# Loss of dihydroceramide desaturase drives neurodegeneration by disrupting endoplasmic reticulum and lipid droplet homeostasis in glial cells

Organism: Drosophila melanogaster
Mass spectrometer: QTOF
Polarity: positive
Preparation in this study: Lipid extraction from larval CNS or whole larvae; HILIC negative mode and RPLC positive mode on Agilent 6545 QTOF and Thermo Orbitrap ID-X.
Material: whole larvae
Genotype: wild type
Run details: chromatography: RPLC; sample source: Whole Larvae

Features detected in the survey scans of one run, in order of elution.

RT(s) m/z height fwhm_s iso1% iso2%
222 374.915 5.2e3 381 - -
222 748.823 2.6e3 132 - -
222 564.168 2.4e3 5 26 -
222 924.786 1.9e3 41 - -
222 740.130 1.6e3 5 31 -
222 946.767 1.5e3 94 - -
222 59.060 1.5e3 4 - -
222 459.307 1.9e3 5 - -
223 311.258 2.8e3 5 - -
223 452.277 9.2e3 5 26 -
223 466.337 2.1e3 7 39 -
225 368.292 2.3e3 6 - -
226 550.879 4.6e3 171 - -
226 267.172 2.7e3 5 - -
227 352.935 8.8e3 225 - -
227 418.307 6.1e3 5 24 12
227 258.279 5.4e3 9 22 -
227 354.277 1.5e3 5 - -
227 516.307 4.1e3 5 28 -
227 528.899 2.0e3 90 - -
227 424.364 1.5e3 6 - -
228 572.860 4.4e3 252 - -
228 685.392 2.0e3 5 52 -
229 598.452 2.7e3 8 45 -
230 370.260 4.6e3 18 - -
230 468.389 3.4e3 6 39 -
230 497.434 1.9e3 5 37 -
230 383.327 1.5e3 6 - -
231 641.366 3.0e3 5 36 -
231 625.392 2.4e3 5 30 -
231 726.843 1.8e3 103 - -
231 392.241 2.4e3 9 26 -
232 512.416 3.4e3 6 28 -
232 105.954 5.4e3 161 - -
232 556.442 2.3e3 5 42 -
232 592.372 1.5e3 5 - -
233 369.257 4.4e3 113 - -
233 600.467 2.1e3 6 31 -
234 395.257 1.6e3 24 - -
234 259.191 1.9e3 5 - -
